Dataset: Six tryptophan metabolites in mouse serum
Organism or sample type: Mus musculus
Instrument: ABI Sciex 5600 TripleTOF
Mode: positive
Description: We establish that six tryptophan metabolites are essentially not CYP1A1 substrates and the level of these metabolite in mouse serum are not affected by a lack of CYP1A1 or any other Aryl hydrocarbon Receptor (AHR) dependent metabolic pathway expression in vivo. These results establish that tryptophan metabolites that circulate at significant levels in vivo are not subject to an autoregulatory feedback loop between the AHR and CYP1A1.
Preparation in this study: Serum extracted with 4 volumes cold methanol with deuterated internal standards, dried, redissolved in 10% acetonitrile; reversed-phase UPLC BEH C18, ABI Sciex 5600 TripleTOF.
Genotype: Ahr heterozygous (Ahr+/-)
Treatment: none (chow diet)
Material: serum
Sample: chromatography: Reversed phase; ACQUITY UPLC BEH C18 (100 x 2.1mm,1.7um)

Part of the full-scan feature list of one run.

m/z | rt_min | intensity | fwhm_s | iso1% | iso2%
596.2456 | 13.64 | 3.9e2 | 21 | - | -
726.5551 | 13.69 | 7.4e2 | 21 | - | -
778.5321 | 13.77 | 9.0e2 | 31 | - | -
816.6270 | 13.86 | 8.3e2 | 23 | - | -
558.2867 | 13.90 | 8.6e2 | 16 | - | -
721.9751 | 14.03 | 6.9e2 | 13 | - | -
184.0726 | 14.12 | 8.2e2 | 39 | - | -
755.5768 | 14.20 | 9.5e2 | 18 | - | -
677.4195 | 14.20 | 7.3e2 | 18 | - | -
801.6739 | 14.38 | 8.3e2 | 23 | - | -
556.8930 | 14.46 | 7.5e2 | 10 | - | -
184.0725 | 14.46 | 6.9e2 | 44 | - | -
228.1953 | 14.46 | 5.2e2 | 28 | - | -
683.4388 | 14.55 | 4.6e2 | 16 | - | -
685.4538 | 14.59 | 9.1e2 | 21 | - | -
840.5645 | 14.63 | 8.5e2 | 16 | - | -
821.6465 | 14.63 | 6.3e2 | 70 | - | -
333.2795 | 14.68 | 8.0e2 | 16 | - | -
684.4386 | 14.68 | 7.6e2 | 13 | - | -
666.4316 | 14.68 | 7.5e2 | 18 | - | -
622.3982 | 14.68 | 7.3e2 | 21 | - | -
749.4929 | 14.68 | 6.0e2 | 21 | - | -
711.2692 | 14.68 | 5.8e2 | 18 | - | -
632.4242 | 14.72 | 9.1e2 | 21 | 74 | -
752.5536 | 14.72 | 9.1e2 | 16 | - | -
620.3892 | 14.72 | 9.0e2 | 21 | - | -
503.4989 | 14.72 | 8.8e2 | 8 | - | -
633.4246 | 14.72 | 8.6e2 | 18 | - | -
434.3039 | 14.72 | 7.4e2 | 10 | - | -
478.3262 | 14.76 | 5.0e2 | 39 | - | -
435.7696 | 14.76 | 4.6e2 | 16 | - | -
329.2690 | 14.81 | 8.5e2 | 23 | - | -
676.4181 | 14.81 | 5.8e2 | 23 | - | -
772.5545 | 14.81 | 4.6e2 | 39 | - | -
441.2056 | 14.81 | 3.0e2 | 13 | - | -
713.9797 | 14.85 | 6.2e2 | 13 | - | -
596.9070 | 14.85 | 6.1e2 | 18 | - | -
782.3413 | 14.85 | 5.8e2 | 18 | - | -
599.8887 | 14.85 | 4.3e2 | 21 | - | -
414.2855 | 14.85 | 4.1e2 | 39 | - | -
770.5868 | 14.89 | 6.6e2 | 28 | - | -
389.2565 | 14.89 | 5.0e2 | 36 | - | -
687.5430 | 14.89 | 4.7e2 | 36 | - | -
678.4351 | 14.89 | 4.7e2 | 28 | - | -
780.5418 | 14.89 | 4.1e2 | 13 | - | -
436.8047 | 14.89 | 4.0e2 | 18 | - | -
691.9659 | 14.94 | 7.4e2 | 26 | 57 | -
780.5854 | 14.94 | 6.0e2 | 34 | - | -
837.6676 | 14.98 | 6.1e2 | 54 | - | -
825.4788 | 14.98 | 5.1e2 | 23 | - | -
827.6393 | 14.98 | 5.1e2 | 18 | - | -
751.5111 | 14.98 | 4.2e2 | 13 | - | -
575.3957 | 14.98 | 3.7e2 | 23 | - | -
810.0300 | 14.98 | 3.6e2 | 26 | - | -
226.1788 | 14.98 | 3.2e2 | 21 | - | -
627.5340 | 14.98 | 3.1e2 | 28 | - | -
808.5778 | 15.02 | 8.9e2 | 21 | - | -
397.1812 | 15.02 | 7.0e2 | 47 | - | -
827.6320 | 15.02 | 7.0e2 | 57 | - | -
765.5151 | 15.02 | 6.9e2 | 13 | - | -
728.5587 | 15.02 | 6.5e2 | 34 | - | -
770.5653 | 15.02 | 6.5e2 | 34 | - | -
806.5531 | 15.02 | 6.4e2 | 39 | - | -
878.5721 | 15.02 | 6.1e2 | 10 | - | -
772.5475 | 15.02 | 6.1e2 | 23 | - | -
781.5510 | 15.02 | 5.0e2 | 16 | - | -
765.6122 | 15.02 | 4.5e2 | 31 | - | -
409.2936 | 15.02 | 4.4e2 | 16 | - | -
413.2651 | 15.02 | 4.0e2 | 31 | - | -
796.5419 | 15.02 | 3.8e2 | 31 | - | -
650.4306 | 15.07 | 9.4e2 | 10 | - | -
794.6024 | 15.07 | 9.3e2 | 26 | - | -
425.2461 | 15.07 | 9.0e2 | 28 | - | -
774.6348 | 15.07 | 7.9e2 | 18 | - | -
672.9344 | 15.07 | 7.1e2 | 16 | 72 | -
820.8828 | 15.07 | 7.0e2 | 26 | - | -
927.7164 | 15.07 | 6.9e2 | 26 | - | -
753.5590 | 15.07 | 6.0e2 | 39 | - | -
606.3790 | 15.07 | 6.0e2 | 18 | - | -
863.6269 | 15.07 | 5.8e2 | 13 | - | -
849.6524 | 15.07 | 5.7e2 | 13 | - | -
687.5528 | 15.07 | 5.6e2 | 31 | - | -
321.2391 | 15.07 | 5.6e2 | 31 | - | -
566.3764 | 15.07 | 5.1e2 | 23 | - | -
858.5870 | 15.07 | 5.1e2 | 54 | - | -
741.5379 | 15.07 | 4.4e2 | 31 | - | -
397.3821 | 15.07 | 4.4e2 | 28 | - | -
711.2681 | 15.07 | 4.3e2 | 21 | - | -
69.9930 | 15.07 | 4.2e2 | 67 | - | -
872.5654 | 15.07 | 3.9e2 | 18 | - | -
213.1089 | 15.07 | 3.6e2 | 41 | - | -
880.5559 | 15.07 | 3.4e2 | 49 | - | -
818.5964 | 15.11 | 6.5e2 | 28 | 56 | -
649.4217 | 15.11 | 5.8e2 | 21 | - | -
767.5012 | 15.11 | 5.2e2 | 16 | - | -
672.4260 | 15.11 | 4.8e2 | 31 | - | -
752.5508 | 15.11 | 4.4e2 | 26 | - | -
865.5671 | 15.11 | 3.5e2 | 23 | - | -
285.2750 | 15.15 | 8.2e2 | 26 | - | -
717.5588 | 15.15 | 6.2e2 | 39 | - | -
